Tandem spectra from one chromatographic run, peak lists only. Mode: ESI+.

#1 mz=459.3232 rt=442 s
82.0717 (int. 4)
89.0573 (int. 28)
123.1185 (int. 4)
133.0842 (int. 9)
141.1290 (int. 5)
177.1159 (int. 11)
209.1045 (int. 6)
272.2613 (int. 4)
283.2615 (int. 100)
284.2654 (int. 29)
285.2696 (int. 6)
310.3140 (int. 5)
457.2778 (int. 5)
457.3476 (int. 40)

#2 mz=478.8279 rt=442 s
85.0990 (int. 6)
89.0581 (int. 9)
98.9855 (int. 6)
127.1472 (int. 7)
133.0790 (int. 10)
177.1110 (int. 10)
221.1335 (int. 7)
239.2350 (int. 11)
243.1492 (int. 5)
254.1456 (int. 7)
255.2320 (int. 11)
283.2622 (int. 100)
284.2629 (int. 16)
351.2021 (int. 5)
351.7075 (int. 5)
357.7657 (int. 5)
432.2126 (int. 5)
471.3057 (int. 6)

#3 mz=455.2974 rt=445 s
83.0831 (int. 4)
89.0605 (int. 13)
120.0754 (int. 6)
171.1402 (int. 3)
178.9411 (int. 4)
180.9619 (int. 4)
189.0734 (int. 4)
274.2298 (int. 5)
283.2539 (int. 11)
336.2154 (int. 5)
382.9109 (int. 7)
393.2850 (int. 5)
414.8347 (int. 4)
432.9508 (int. 7)
434.3524 (int. 7)
452.2825 (int. 7)
453.3165 (int. 7)
455.2983 (int. 100)

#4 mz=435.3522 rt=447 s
83.0874 (int. 10)
98.9827 (int. 100)
105.0448 (int. 7)
109.0974 (int. 7)
123.1151 (int. 9)
139.1428 (int. 10)
157.0042 (int. 9)
171.1407 (int. 9)
177.1718 (int. 10)
196.9722 (int. 7)
223.1270 (int. 7)
254.2560 (int. 7)
255.2306 (int. 65)
256.2301 (int. 36)
267.1692 (int. 9)
283.2660 (int. 12)
284.2735 (int. 14)
377.1790 (int. 8)

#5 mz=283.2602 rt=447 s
83.0845 (int. 9)
109.0934 (int. 6)
149.1297 (int. 6)
166.1211 (int. 5)
190.8713 (int. 6)
195.1234 (int. 10)
259.8925 (int. 30)
281.2954 (int. 8)
283.2639 (int. 100)

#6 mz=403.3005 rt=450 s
85.1007 (int. 8)
93.0720 (int. 5)
166.0849 (int. 17)
239.2318 (int. 5)
283.2641 (int. 100)
284.2613 (int. 6)
327.3109 (int. 6)
377.3229 (int. 7)

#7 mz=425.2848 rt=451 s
87.0439 (int. 5)
117.0864 (int. 5)
165.0552 (int. 4)
168.0962 (int. 6)
191.1801 (int. 4)
283.2630 (int. 4)
333.1573 (int. 4)
366.3105 (int. 3)
372.2497 (int. 4)
393.1177 (int. 3)
420.6808 (int. 3)
423.2123 (int. 3)
425.2903 (int. 100)

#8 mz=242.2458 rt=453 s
113.1320 (int. 14)
186.1870 (int. 11)
231.9001 (int. 18)
242.2448 (int. 100)

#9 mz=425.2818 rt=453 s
167.0794 (int. 5)
173.1533 (int. 6)
187.0587 (int. 4)
202.0754 (int. 5)
239.1230 (int. 3)
242.1522 (int. 5)
307.2628 (int. 5)
309.2886 (int. 6)
365.1498 (int. 8)
368.3229 (int. 6)
384.7408 (int. 4)
405.1847 (int. 5)
422.9392 (int. 4)
425.2835 (int. 100)

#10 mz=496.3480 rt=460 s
85.0993 (int. 17)
89.0594 (int. 42)
99.0777 (int. 17)
107.0682 (int. 18)
158.1579 (int. 19)
177.1099 (int. 43)
178.1109 (int. 20)
283.2594 (int. 100)
284.2564 (int. 27)
286.2402 (int. 15)
351.2021 (int. 15)
351.6911 (int. 18)
362.2162 (int. 18)
477.3641 (int. 24)
485.3348 (int. 15)
493.3604 (int. 15)
493.8687 (int. 15)
494.5619 (int. 31)

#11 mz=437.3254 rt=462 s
95.0734 (int. 6)
98.9817 (int. 78)
99.1159 (int. 5)
107.0822 (int. 5)
116.9940 (int. 9)
151.1504 (int. 4)
231.0037 (int. 6)
283.2604 (int. 5)
302.2096 (int. 6)
316.2399 (int. 5)
377.2588 (int. 7)
377.2948 (int. 5)
405.3001 (int. 5)
435.2209 (int. 7)
435.3949 (int. 4)
437.3228 (int. 100)

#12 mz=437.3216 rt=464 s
80.9754 (int. 3)
98.9830 (int. 57)
123.1151 (int. 3)
137.1196 (int. 3)
149.0283 (int. 3)
267.1608 (int. 6)
319.3056 (int. 4)
335.3479 (int. 3)
377.1470 (int. 3)
377.2763 (int. 4)
434.3864 (int. 3)
435.3082 (int. 5)
437.3206 (int. 100)

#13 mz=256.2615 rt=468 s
83.0838 (int. 5)
84.0845 (int. 13)
121.0971 (int. 6)
239.2483 (int. 6)
256.2590 (int. 100)

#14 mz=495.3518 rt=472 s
77.0370 (int. 6)
81.0702 (int. 5)
84.0841 (int. 8)
87.0411 (int. 11)
98.9830 (int. 11)
102.0676 (int. 6)
125.1317 (int. 6)
133.0843 (int. 28)
171.1349 (int. 8)
177.1122 (int. 33)
195.1356 (int. 7)
221.1879 (int. 6)
227.2087 (int. 10)
311.2916 (int. 100)
312.2957 (int. 45)
313.3143 (int. 9)
493.3579 (int. 10)
493.5420 (int. 6)

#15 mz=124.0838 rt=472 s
83.0572 (int. 7)
124.0857 (int. 100)

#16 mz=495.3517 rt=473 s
89.0587 (int. 16)
109.0993 (int. 5)
124.0775 (int. 6)
133.0835 (int. 30)
155.0969 (int. 5)
177.1102 (int. 17)
219.1288 (int. 4)
221.1384 (int. 5)
298.2792 (int. 4)
311.2937 (int. 100)
312.2933 (int. 35)
475.0748 (int. 4)

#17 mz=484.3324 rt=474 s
85.0264 (int. 11)
87.0465 (int. 12)
111.1123 (int. 10)
115.1096 (int. 12)
133.0851 (int. 19)
144.0710 (int. 14)
173.1530 (int. 21)
239.2398 (int. 14)
267.2689 (int. 13)
283.1459 (int. 10)
296.1308 (int. 11)
311.2916 (int. 100)
312.2955 (int. 52)
351.1883 (int. 10)
351.6944 (int. 12)
481.2607 (int. 13)
481.3498 (int. 15)
482.3526 (int. 17)

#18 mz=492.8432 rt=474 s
89.0606 (int. 7)
102.0676 (int. 4)
133.0846 (int. 24)
177.1159 (int. 5)
221.1340 (int. 9)
283.2603 (int. 8)
297.2716 (int. 5)
298.2829 (int. 4)
311.2909 (int. 100)
312.2964 (int. 17)
351.1966 (int. 6)
353.2206 (int. 4)
359.3100 (int. 5)
484.5105 (int. 4)

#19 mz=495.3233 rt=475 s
80.0529 (int. 4)
89.0576 (int. 25)
98.9814 (int. 4)
133.0847 (int. 10)
177.1071 (int. 9)
221.1339 (int. 4)
246.0471 (int. 3)
256.0885 (int. 3)
311.2924 (int. 66)
312.2968 (int. 16)
313.3021 (int. 5)
442.2966 (int. 3)
493.2198 (int. 3)
493.3382 (int. 5)
495.3223 (int. 100)

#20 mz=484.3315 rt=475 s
89.0607 (int. 9)
95.0841 (int. 6)
117.0918 (int. 8)
123.1137 (int. 6)
133.0864 (int. 6)
166.0774 (int. 6)
171.1481 (int. 7)
214.1584 (int. 7)
267.2685 (int. 7)
279.9644 (int. 6)
309.2751 (int. 8)
311.2936 (int. 100)
312.2957 (int. 14)
351.1068 (int. 5)
377.2323 (int. 5)
420.3871 (int. 6)
443.2923 (int. 5)
482.3413 (int. 8)

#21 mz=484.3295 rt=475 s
81.0671 (int. 5)
89.0601 (int. 9)
95.0823 (int. 9)
97.1031 (int. 5)
115.1090 (int. 9)
133.0728 (int. 10)
154.1206 (int. 6)
209.1901 (int. 5)
211.1678 (int. 5)
227.1877 (int. 4)
228.2039 (int. 5)
267.2708 (int. 7)
289.2319 (int. 4)
303.1428 (int. 5)
311.2925 (int. 100)
312.2949 (int. 13)
344.2588 (int. 5)
481.3412 (int. 9)

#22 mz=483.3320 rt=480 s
101.0949 (int. 5)
132.0986 (int. 8)
173.1519 (int. 7)
185.1322 (int. 7)
228.2278 (int. 5)
255.2321 (int. 7)
265.1652 (int. 7)
286.0486 (int. 6)
288.0647 (int. 7)
313.2678 (int. 5)
313.3008 (int. 8)
350.2449 (int. 9)
399.2715 (int. 5)
464.3780 (int. 6)
465.3661 (int. 5)
481.2233 (int. 5)
481.3536 (int. 5)
483.3262 (int. 100)

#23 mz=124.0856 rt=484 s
80.0470 (int. 3)
83.0539 (int. 7)
124.0847 (int. 100)

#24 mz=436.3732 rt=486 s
89.0621 (int. 4)
98.9826 (int. 100)
100.9879 (int. 8)
116.9907 (int. 7)
129.9730 (int. 6)
139.9897 (int. 6)
169.1931 (int. 7)
181.0018 (int. 10)
198.0067 (int. 4)
198.9990 (int. 4)
215.9906 (int. 6)
267.1776 (int. 10)
347.0171 (int. 5)
391.1395 (int. 5)
416.9934 (int. 7)
434.3027 (int. 5)

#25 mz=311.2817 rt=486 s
123.1109 (int. 95)
130.1196 (int. 89)
155.1055 (int. 59)
166.1766 (int. 100)
239.2386 (int. 78)
252.0978 (int. 49)
271.2870 (int. 86)
272.1380 (int. 54)
294.2762 (int. 59)
308.8821 (int. 62)
309.3048 (int. 100)

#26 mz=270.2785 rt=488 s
84.0794 (int. 8)
85.1008 (int. 5)
88.0717 (int. 5)
135.1241 (int. 5)
189.1098 (int. 6)
252.2610 (int. 8)
270.2766 (int. 100)

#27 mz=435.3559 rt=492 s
98.9828 (int. 100)
151.0930 (int. 8)
267.1714 (int. 6)
275.1984 (int. 4)
311.2947 (int. 65)
312.2773 (int. 7)
433.3052 (int. 10)

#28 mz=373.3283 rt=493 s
83.0854 (int. 6)
111.1137 (int. 9)
123.1102 (int. 8)
137.1304 (int. 9)
191.0012 (int. 7)
193.1889 (int. 11)
225.1010 (int. 14)
267.2683 (int. 7)
297.0522 (int. 6)
299.0634 (int. 7)
311.2904 (int. 100)
312.3004 (int. 10)
314.2938 (int. 7)
355.3435 (int. 8)
356.0960 (int. 7)
371.1011 (int. 10)
371.2326 (int. 11)
373.3323 (int. 8)

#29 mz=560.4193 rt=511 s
86.0599 (int. 15)
99.1136 (int. 7)
115.1104 (int. 17)
117.0881 (int. 34)
137.1040 (int. 7)
144.0792 (int. 6)
153.1122 (int. 8)
175.1318 (int. 19)
233.1709 (int. 22)
273.9792 (int. 7)
275.7019 (int. 7)
281.3066 (int. 8)
291.2275 (int. 8)
311.2929 (int. 16)
349.2679 (int. 9)
557.4373 (int. 100)
558.3827 (int. 11)
558.4395 (int. 52)

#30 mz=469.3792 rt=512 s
79.0541 (int. 3)
111.1128 (int. 3)
116.0550 (int. 4)
144.1093 (int. 3)
227.1937 (int. 4)
239.1492 (int. 5)
240.1453 (int. 2)
259.2198 (int. 5)
298.2418 (int. 3)
310.9420 (int. 3)
325.2722 (int. 3)
412.3940 (int. 4)
455.3116 (int. 2)
466.5150 (int. 9)
467.2849 (int. 2)
467.3329 (int. 31)
467.5344 (int. 4)
469.3829 (int. 100)

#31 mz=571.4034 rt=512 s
81.0268 (int. 8)
86.0585 (int. 11)
115.1125 (int. 9)
117.0865 (int. 11)
173.1553 (int. 26)
174.1427 (int. 6)
193.1410 (int. 6)
203.1405 (int. 6)
214.1553 (int. 7)
237.1639 (int. 6)
342.3051 (int. 8)
429.2821 (int. 9)
511.4237 (int. 8)
561.2818 (int. 7)
568.4285 (int. 11)
568.5606 (int. 9)
569.3284 (int. 14)
569.4055 (int. 100)

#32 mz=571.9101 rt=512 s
81.0308 (int. 16)
95.0829 (int. 8)
115.1081 (int. 41)
117.0938 (int. 13)
157.1252 (int. 12)
159.1168 (int. 8)
173.1487 (int. 13)
175.1331 (int. 16)
185.1225 (int. 9)
189.1416 (int. 8)
214.1534 (int. 26)
227.2026 (int. 24)
231.1731 (int. 8)
231.1936 (int. 21)
243.1744 (int. 17)
311.2139 (int. 10)
569.4052 (int. 100)
570.4061 (int. 52)

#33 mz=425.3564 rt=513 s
81.0675 (int. 7)
85.0281 (int. 8)
87.0401 (int. 11)
153.0910 (int. 8)
165.0892 (int. 7)
241.1559 (int. 7)
247.1599 (int. 10)
423.3299 (int. 8)
425.3574 (int. 100)

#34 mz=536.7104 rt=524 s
81.0305 (int. 20)
87.0415 (int. 28)
99.0449 (int. 11)
117.0878 (int. 24)
157.0992 (int. 11)
175.1375 (int. 12)
205.0084 (int. 9)
208.1146 (int. 10)
233.1774 (int. 16)
239.1496 (int. 10)
265.1511 (int. 9)
282.2772 (int. 100)
285.1982 (int. 11)
299.3020 (int. 9)
303.2110 (int. 11)
338.2383 (int. 11)
371.2558 (int. 9)
482.5173 (int. 10)

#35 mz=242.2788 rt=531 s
85.1001 (int. 100)
123.1162 (int. 32)
125.1293 (int. 36)

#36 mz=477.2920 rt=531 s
80.9485 (int. 5)
98.9819 (int. 100)
169.1868 (int. 5)
238.9915 (int. 6)
243.1387 (int. 6)
251.0402 (int. 5)
253.0392 (int. 17)
267.1711 (int. 8)
268.1768 (int. 8)
284.2633 (int. 4)
307.0966 (int. 7)
363.1680 (int. 12)
365.1185 (int. 6)
365.1684 (int. 20)
420.2224 (int. 4)
435.3560 (int. 7)
474.2972 (int. 4)

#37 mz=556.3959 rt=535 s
81.0293 (int. 22)
87.0397 (int. 9)
99.0797 (int. 42)
108.0897 (int. 11)
115.0741 (int. 17)
117.0899 (int. 100)
124.0857 (int. 22)
151.0750 (int. 10)
175.1325 (int. 28)
186.0967 (int. 12)
186.1206 (int. 16)
201.1331 (int. 10)
215.1472 (int. 18)
233.1739 (int. 14)
279.2080 (int. 11)
487.3258 (int. 13)
554.4194 (int. 18)
556.3923 (int. 21)

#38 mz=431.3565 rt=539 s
80.9737 (int. 5)
98.9834 (int. 100)
151.0743 (int. 7)
165.0913 (int. 6)
167.0656 (int. 12)
179.0665 (int. 4)
205.1899 (int. 4)
267.1719 (int. 6)
429.2850 (int. 14)
429.3690 (int. 11)
431.3549 (int. 30)

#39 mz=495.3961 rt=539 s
81.0317 (int. 9)
95.0070 (int. 8)
98.9838 (int. 100)
100.9884 (int. 9)
201.1348 (int. 9)
233.1721 (int. 8)
267.1746 (int. 8)
268.1804 (int. 7)
285.1853 (int. 9)
286.3332 (int. 10)
357.1480 (int. 6)
435.3583 (int. 39)
449.3661 (int. 6)
457.3475 (int. 6)
475.4073 (int. 7)
492.0476 (int. 6)
493.2177 (int. 12)
493.3043 (int. 9)

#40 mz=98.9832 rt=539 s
80.9654 (int. 5)
98.9831 (int. 100)

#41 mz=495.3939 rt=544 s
98.9828 (int. 100)
116.9917 (int. 14)
137.0056 (int. 14)
155.1078 (int. 8)
157.1198 (int. 6)
171.1167 (int. 7)
175.1508 (int. 6)
241.1627 (int. 9)
267.1698 (int. 11)
302.1320 (int. 8)
391.1917 (int. 6)
435.2485 (int. 9)
435.3664 (int. 17)
457.3420 (int. 14)
477.4793 (int. 7)
485.3271 (int. 9)
493.2208 (int. 8)
493.5374 (int. 15)

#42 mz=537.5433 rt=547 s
87.0448 (int. 10)
98.9852 (int. 9)
145.0838 (int. 8)
196.9153 (int. 8)
197.1862 (int. 9)
224.0645 (int. 11)
267.0094 (int. 8)
282.2759 (int. 100)
283.2794 (int. 17)
284.2658 (int. 10)
299.3073 (int. 18)
310.3274 (int. 9)
311.3140 (int. 10)
358.0843 (int. 10)
371.1049 (int. 10)
451.2386 (int. 9)
470.8766 (int. 10)
534.5055 (int. 18)

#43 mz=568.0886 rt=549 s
281.2937 (int. 14)
282.2787 (int. 98)
283.2809 (int. 22)
299.3055 (int. 19)
309.3245 (int. 17)
310.3091 (int. 100)
311.3118 (int. 18)
327.3359 (int. 17)
565.5680 (int. 68)
566.5666 (int. 34)

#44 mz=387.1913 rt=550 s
110.0655 (int. 20)
163.7933 (int. 30)
283.2572 (int. 20)
295.1853 (int. 34)
329.1570 (int. 23)
339.3513 (int. 18)
341.1779 (int. 23)
368.1532 (int. 19)
384.2830 (int. 22)
385.2534 (int. 100)
385.3353 (int. 33)

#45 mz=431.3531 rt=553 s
80.9732 (int. 6)
95.0842 (int. 8)
98.9823 (int. 100)
137.0568 (int. 11)
139.0786 (int. 7)
151.0712 (int. 20)
165.0869 (int. 11)
167.0669 (int. 46)
168.0695 (int. 7)
176.0864 (int. 6)
177.0920 (int. 12)
179.1043 (int. 11)
192.0748 (int. 18)
217.1200 (int. 8)
221.1170 (int. 12)
266.0925 (int. 6)
429.2902 (int. 19)
429.3688 (int. 9)

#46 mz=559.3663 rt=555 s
98.9840 (int. 17)
124.0825 (int. 87)
171.1358 (int. 17)
199.1705 (int. 18)
227.1973 (int. 100)
252.2663 (int. 24)
280.2556 (int. 16)
291.2088 (int. 23)
293.1766 (int. 16)
394.2636 (int. 14)
398.0943 (int. 22)
469.3084 (int. 14)
515.3281 (int. 47)
520.5099 (int. 22)
521.5243 (int. 23)
556.3953 (int. 35)
556.5226 (int. 45)
557.3626 (int. 33)

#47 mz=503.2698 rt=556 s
85.0990 (int. 30)
87.0413 (int. 43)
142.0812 (int. 34)
165.1247 (int. 27)
215.1178 (int. 28)
298.0351 (int. 33)
381.3241 (int. 19)
383.3290 (int. 34)
450.9897 (int. 36)
457.2795 (int. 31)
500.4568 (int. 20)
501.3451 (int. 100)
501.3910 (int. 30)

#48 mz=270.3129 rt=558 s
85.0994 (int. 6)
109.1072 (int. 7)
124.0733 (int. 7)
169.1567 (int. 9)
172.1081 (int. 5)
270.3148 (int. 100)

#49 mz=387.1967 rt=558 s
190.9952 (int. 7)
237.1457 (int. 7)
283.1346 (int. 12)
291.1663 (int. 6)
303.3021 (int. 7)
355.0695 (int. 9)
373.9916 (int. 8)
385.2519 (int. 36)
385.3068 (int. 6)
387.1974 (int. 100)

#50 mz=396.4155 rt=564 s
125.0045 (int. 10)
177.1544 (int. 6)
227.1460 (int. 7)
227.1911 (int. 8)
251.1883 (int. 10)
257.2739 (int. 7)
279.1194 (int. 5)
285.2792 (int. 6)
339.2140 (int. 10)
349.3007 (int. 5)
379.3083 (int. 12)
392.7008 (int. 6)
394.0271 (int. 7)
394.2043 (int. 13)
394.3290 (int. 5)
396.4172 (int. 100)

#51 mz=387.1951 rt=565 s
97.0626 (int. 5)
105.0692 (int. 6)
109.0615 (int. 12)
110.0651 (int. 11)
128.0701 (int. 8)
135.1144 (int. 7)
179.0471 (int. 6)
255.2339 (int. 6)
284.1588 (int. 7)
297.2824 (int. 4)
322.3174 (int. 6)
326.3158 (int. 6)
339.3254 (int. 5)
341.1842 (int. 5)
342.1941 (int. 5)
385.2593 (int. 10)
385.3473 (int. 14)
387.1965 (int. 100)

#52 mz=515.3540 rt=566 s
175.1227 (int. 5)
205.1042 (int. 9)
223.0371 (int. 6)
237.2230 (int. 10)
256.2658 (int. 13)
274.2777 (int. 5)
283.2616 (int. 5)
296.3029 (int. 6)
327.2077 (int. 11)
348.1931 (int. 5)
469.3219 (int. 5)
479.7121 (int. 6)
512.2858 (int. 5)
512.3925 (int. 9)
512.4952 (int. 12)
513.3420 (int. 8)
513.4122 (int. 9)
515.3558 (int. 100)

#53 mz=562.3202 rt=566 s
101.0924 (int. 10)
124.0877 (int. 11)
133.0825 (int. 12)
166.1251 (int. 11)
262.1300 (int. 8)
281.2880 (int. 11)
282.2784 (int. 100)
283.2662 (int. 20)
299.3081 (int. 17)
310.3093 (int. 68)
469.3142 (int. 14)
486.8401 (int. 10)
515.3129 (int. 20)
516.3187 (int. 18)
559.3865 (int. 86)
559.5298 (int. 11)
560.3827 (int. 30)
562.3241 (int. 39)

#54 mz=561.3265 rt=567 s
124.0870 (int. 14)
175.1335 (int. 8)
177.8097 (int. 7)
262.1770 (int. 6)
282.2827 (int. 37)
283.2665 (int. 8)
310.3057 (int. 51)
327.3351 (int. 9)
516.3188 (int. 6)
524.3000 (int. 7)
529.7428 (int. 6)
544.5097 (int. 7)
547.3279 (int. 7)
559.3308 (int. 14)
559.3807 (int. 100)
559.5134 (int. 16)
559.5889 (int. 6)
561.3258 (int. 55)

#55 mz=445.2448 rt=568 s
125.0595 (int. 10)
147.1153 (int. 14)
165.1635 (int. 15)
187.1421 (int. 12)
201.0743 (int. 11)
219.1399 (int. 10)
225.0504 (int. 18)
251.2391 (int. 19)
259.1303 (int. 10)
341.2029 (int. 14)
345.2735 (int. 9)
360.0322 (int. 15)
373.1507 (int. 12)
399.2328 (int. 13)
408.3136 (int. 13)
442.2931 (int. 14)
443.3014 (int. 47)
443.3325 (int. 100)

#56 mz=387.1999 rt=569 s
95.0462 (int. 5)
125.1386 (int. 9)
140.1106 (int. 9)
284.1557 (int. 13)
296.1841 (int. 7)
300.0976 (int. 8)
339.3344 (int. 6)
341.1974 (int. 15)
342.1877 (int. 7)
385.2656 (int. 15)
385.3381 (int. 7)
387.1980 (int. 100)

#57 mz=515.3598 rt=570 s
83.0836 (int. 31)
136.9975 (int. 29)
137.0570 (int. 29)
159.0992 (int. 28)
171.1376 (int. 74)
173.1519 (int. 25)
185.1180 (int. 32)
256.2623 (int. 100)
268.1854 (int. 26)
282.3134 (int. 29)
288.2935 (int. 36)
353.2305 (int. 30)
470.3029 (int. 28)
497.3608 (int. 30)
512.3203 (int. 26)
512.3816 (int. 28)
513.3186 (int. 33)
513.5178 (int. 28)

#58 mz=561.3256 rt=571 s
81.0314 (int. 8)
124.0853 (int. 20)
175.1349 (int. 9)
199.1700 (int. 7)
267.1780 (int. 6)
282.2766 (int. 36)
299.3078 (int. 15)
310.3088 (int. 32)
327.3445 (int. 22)
378.2757 (int. 9)
457.2737 (int. 17)
515.3203 (int. 12)
516.3325 (int. 7)
517.3539 (int. 10)
544.5334 (int. 8)
559.3746 (int. 100)
559.5032 (int. 9)
561.3284 (int. 97)

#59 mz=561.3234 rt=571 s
87.0437 (int. 5)
124.0846 (int. 6)
124.1162 (int. 5)
125.0810 (int. 7)
171.9448 (int. 4)
243.2114 (int. 5)
282.2775 (int. 17)
310.3108 (int. 16)
456.7989 (int. 5)
517.4556 (int. 4)
523.4141 (int. 5)
544.5026 (int. 6)
557.1049 (int. 4)
559.3810 (int. 100)
559.5052 (int. 19)
561.3250 (int. 80)

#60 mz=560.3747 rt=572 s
87.0839 (int. 13)
124.0817 (int. 77)
134.0824 (int. 15)
197.1165 (int. 14)
243.2717 (int. 26)
257.1294 (int. 16)
282.2723 (int. 16)
309.3126 (int. 21)
439.3214 (int. 13)
457.2774 (int. 49)
500.1135 (int. 20)
502.8998 (int. 24)
513.3439 (int. 14)
515.3092 (int. 15)
518.3288 (int. 15)
557.3678 (int. 14)
558.2781 (int. 15)
560.3776 (int. 100)

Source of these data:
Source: Homo sapiens
Acquired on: maXis impact HD
Extract: 90% ethanol-water
Method: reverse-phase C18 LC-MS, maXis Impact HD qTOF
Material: stool (fecal swab)
Data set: American Gut Phase 1 - Metabolomics
Repository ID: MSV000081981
